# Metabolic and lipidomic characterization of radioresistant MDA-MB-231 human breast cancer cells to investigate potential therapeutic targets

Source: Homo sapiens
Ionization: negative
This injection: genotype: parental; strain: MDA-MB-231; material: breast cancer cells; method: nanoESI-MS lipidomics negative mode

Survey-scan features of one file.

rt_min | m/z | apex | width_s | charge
1.90 | 807.6 | 4.2e3 | 1 | -
1.90 | 807.1 | 3.7e3 | 2 | -
1.90 | 761.7 | 3.5e3 | 6 | -
1.90 | 557.1 | 3.3e3 | 1 | -
1.90 | 615.5 | 3.2e3 | 2 | -
1.90 | 1063.3 | 2.4e3 | 2 | -
1.90 | 816.4 | 2.3e3 | 10 | -
1.90 | 888.3 | 2.2e3 | 5 | -
1.90 | 559.4 | 4.6e3 | 3 | -
1.90 | 589.2 | 3.8e3 | 1 | -
1.90 | 819.4 | 3.8e3 | 4 | -
1.90 | 719.6 | 3.7e3 | 8 | 1
1.90 | 630.9 | 2.8e3 | 7 | -
1.90 | 775.5 | 2.8e3 | 3 | 1
1.90 | 889.6 | 2.4e3 | 7 | -
1.90 | 1038.5 | 2.3e3 | 8 | -
1.90 | 838.3 | 2.2e3 | 3 | -
1.90 | 804.4 | 2.1e3 | 10 | -
1.90 | 886.5 | 5.3e3 | 7 | -
1.90 | 508.7 | 4.0e3 | 1 | -
1.90 | 750.6 | 3.2e3 | 4 | -
1.90 | 540.1 | 3.2e3 | 13 | -
1.90 | 551.3 | 3.0e3 | 2 | -
1.90 | 832.4 | 2.6e3 | 6 | -
1.90 | 551.9 | 2.6e3 | 10 | -
1.90 | 834.0 | 2.5e3 | 2 | -
1.90 | 556.2 | 2.1e3 | 9 | -
1.90 | 656.1 | 2.1e3 | 5 | 1
1.90 | 592.3 | 4.0e3 | 1 | -
1.90 | 784.1 | 3.3e3 | 7 | -
1.90 | 593.0 | 2.8e3 | 3 | -
1.90 | 805.8 | 2.3e3 | 2 | -
1.90 | 639.3 | 2.2e3 | 10 | -
1.90 | 583.5 | 3.4e3 | 3 | -
1.90 | 569.1 | 2.8e3 | 3 | -
1.90 | 864.4 | 2.7e3 | 7 | -
1.90 | 597.0 | 2.4e3 | 2 | -
1.90 | 630.1 | 2.3e3 | 3 | -
1.90 | 830.3 | 2.1e3 | 6 | -
1.90 | 746.9 | 2.0e3 | 2 | -
1.91 | 611.0 | 5.2e3 | 4 | -
1.91 | 888.6 | 3.4e3 | 6 | -
1.91 | 888.8 | 3.3e3 | 1 | -
1.91 | 810.5 | 2.9e3 | 7 | -
1.91 | 533.1 | 2.4e3 | 4 | -
1.91 | 1060.4 | 2.4e3 | 3 | -
1.91 | 606.0 | 2.3e3 | 2 | -
1.91 | 805.0 | 2.2e3 | 4 | -
1.91 | 809.6 | 3.4e3 | 3 | -
1.91 | 864.6 | 3.3e3 | 2 | -
1.91 | 556.5 | 3.1e3 | 7 | -
1.91 | 580.7 | 2.6e3 | 8 | -
1.91 | 716.5 | 2.4e3 | 3 | -
1.91 | 605.1 | 2.3e3 | 3 | -
1.91 | 512.2 | 2.3e3 | 5 | -
1.91 | 750.4 | 2.3e3 | 1 | -
1.91 | 551.1 | 3.2e3 | 6 | -
1.91 | 599.7 | 2.7e3 | 5 | -
1.91 | 575.5 | 2.5e3 | 1 | -
1.91 | 1042.5 | 2.3e3 | 5 | 1
1.91 | 862.5 | 2.4e3 | 10 | -
1.91 | 1072.7 | 2.1e3 | 1 | -
1.91 | 616.4 | 5.1e3 | 1 | -
1.91 | 640.2 | 3.1e3 | 3 | -
1.91 | 630.3 | 2.6e3 | 5 | -
1.91 | 1067.3 | 2.4e3 | 2 | -
1.92 | 863.5 | 5.4e3 | 1 | -
1.92 | 746.4 | 2.7e3 | 6 | -
1.92 | 506.9 | 2.4e3 | 5 | -
1.92 | 596.1 | 5.1e3 | 3 | -
1.92 | 598.4 | 2.8e3 | 3 | -
1.92 | 620.8 | 2.5e3 | 5 | -
1.92 | 642.3 | 2.3e3 | 2 | -
1.92 | 744.7 | 2.3e3 | 1 | -
1.92 | 911.5 | 2.2e3 | 6 | -
1.92 | 859.6 | 2.0e3 | 4 | -
1.92 | 761.8 | 3.6e3 | 1 | -
1.92 | 569.4 | 3.1e3 | 2 | -
1.92 | 777.6 | 2.9e3 | 2 | 1
1.92 | 773.6 | 2.3e3 | 4 | -
1.92 | 609.2 | 5.1e3 | 3 | -
1.92 | 789.0 | 4.4e3 | 3 | 1
1.92 | 718.5 | 4.4e3 | 4 | -
1.92 | 864.6 | 3.2e3 | 2 | 1
1.92 | 1041.4 | 2.6e3 | 8 | -
1.92 | 1067.0 | 2.6e3 | 3 | -
1.92 | 766.6 | 2.5e3 | 6 | -
1.92 | 592.6 | 2.4e3 | 2 | -
1.92 | 838.6 | 2.2e3 | 4 | 1
1.92 | 762.0 | 2.1e3 | 2 | -
1.92 | 623.1 | 2.1e3 | 3 | -
1.93 | 758.3 | 4.0e3 | 4 | -
1.93 | 806.6 | 3.1e3 | 4 | -
1.93 | 508.2 | 2.4e3 | 5 | -
1.93 | 759.2 | 3.9e3 | 9 | -
1.93 | 577.2 | 3.3e3 | 7 | -
1.93 | 624.6 | 2.4e3 | 4 | -
1.93 | 811.9 | 2.1e3 | 1 | -
1.93 | 619.1 | 2.1e3 | 5 | -
1.93 | 611.7 | 4.4e3 | 7 | -
1.93 | 560.3 | 3.7e3 | 5 | -
1.93 | 834.5 | 3.4e3 | 3 | -
1.93 | 758.6 | 3.3e3 | 4 | -
1.93 | 750.5 | 2.8e3 | 4 | -
1.93 | 837.5 | 2.7e3 | 6 | -
1.93 | 792.8 | 2.5e3 | 2 | -
1.93 | 1088.5 | 2.5e3 | 2 | -
1.93 | 751.5 | 2.2e3 | 8 | -
1.93 | 633.4 | 2.1e3 | 4 | -
1.93 | 835.6 | 4.7e3 | 4 | -
1.93 | 558.1 | 3.1e3 | 5 | -
1.93 | 1065.5 | 2.7e3 | 10 | -
1.93 | 599.3 | 2.3e3 | 5 | -
1.93 | 1064.7 | 2.3e3 | 5 | -
1.93 | 621.1 | 2.1e3 | 5 | -
1.93 | 845.4 | 2.1e3 | 5 | -
1.93 | 538.5 | 4.9e3 | 4 | -
1.93 | 1041.0 | 2.5e3 | 2 | -
1.94 | 580.1 | 3.5e3 | 8 | -
1.94 | 818.9 | 2.9e3 | 1 | -
1.94 | 861.3 | 2.1e3 | 2 | -
1.94 | 616.3 | 4.5e3 | 2 | -
1.94 | 559.4 | 4.2e3 | 2 | -
1.94 | 557.8 | 3.2e3 | 1 | -
1.94 | 789.8 | 3.5e3 | 1 | -
1.94 | 783.7 | 3.1e3 | 5 | -
1.94 | 577.6 | 3.1e3 | 1 | -
1.94 | 632.8 | 2.7e3 | 4 | -
1.94 | 639.9 | 2.4e3 | 3 | -
1.94 | 532.8 | 2.3e3 | 7 | -
1.94 | 1040.8 | 3.3e3 | 5 | 1
1.94 | 820.4 | 2.2e3 | 4 | -
1.94 | 748.8 | 3.7e3 | 1 | -
1.94 | 805.2 | 2.2e3 | 3 | -
1.94 | 1086.4 | 2.1e3 | 5 | -
1.95 | 791.6 | 2.7e3 | 1 | -
1.95 | 812.2 | 2.6e3 | 4 | -
1.95 | 641.1 | 2.2e3 | 2 | -
1.95 | 602.0 | 2.2e3 | 2 | -
1.95 | 628.2 | 2.1e3 | 5 | -
1.95 | 784.2 | 3.7e3 | 2 | -
1.95 | 1066.2 | 3.3e3 | 1 | -
1.95 | 1068.3 | 2.3e3 | 6 | -
1.95 | 764.5 | 2.2e3 | 4 | -
1.95 | 610.3 | 5.4e3 | 2 | -
1.95 | 613.2 | 4.3e3 | 5 | -
1.95 | 577.3 | 2.6e3 | 2 | -
1.95 | 575.5 | 2.5e3 | 2 | -
1.95 | 607.5 | 2.3e3 | 1 | -
1.95 | 745.6 | 2.1e3 | 10 | -
1.95 | 748.6 | 4.1e3 | 5 | -
1.95 | 808.8 | 3.5e3 | 7 | -
1.95 | 1087.0 | 2.4e3 | 4 | -
1.95 | 549.4 | 2.3e3 | 1 | -
1.96 | 596.7 | 4.3e3 | 1 | -
1.96 | 633.0 | 2.6e3 | 6 | -
1.96 | 583.6 | 4.9e3 | 11 | -
1.96 | 789.5 | 4.6e3 | 3 | -
1.96 | 549.4 | 2.9e3 | 11 | -
1.96 | 762.5 | 2.4e3 | 2 | -
1.96 | 623.9 | 2.2e3 | 1 | -
1.96 | 548.1 | 2.2e3 | 7 | -
1.96 | 857.4 | 2.1e3 | 4 | -
1.96 | 510.9 | 3.7e3 | 2 | -
1.96 | 576.0 | 4.2e3 | 5 | -
1.96 | 617.0 | 3.0e3 | 6 | -
1.96 | 838.4 | 2.3e3 | 3 | -
1.96 | 811.2 | 2.1e3 | 2 | -
1.97 | 761.3 | 5.1e3 | 4 | -
1.97 | 615.5 | 2.7e3 | 1 | -
1.97 | 840.4 | 2.4e3 | 4 | -
1.97 | 619.9 | 2.2e3 | 7 | -
1.97 | 608.5 | 5.6e3 | 7 | -
1.97 | 864.8 | 2.6e3 | 2 | -
1.97 | 533.3 | 2.4e3 | 5 | -
1.97 | 750.8 | 2.3e3 | 1 | -
1.97 | 575.3 | 2.1e3 | 3 | -
1.98 | 718.8 | 3.2e3 | 2 | -
1.98 | 614.6 | 3.1e3 | 7 | -
1.98 | 581.3 | 2.7e3 | 3 | -
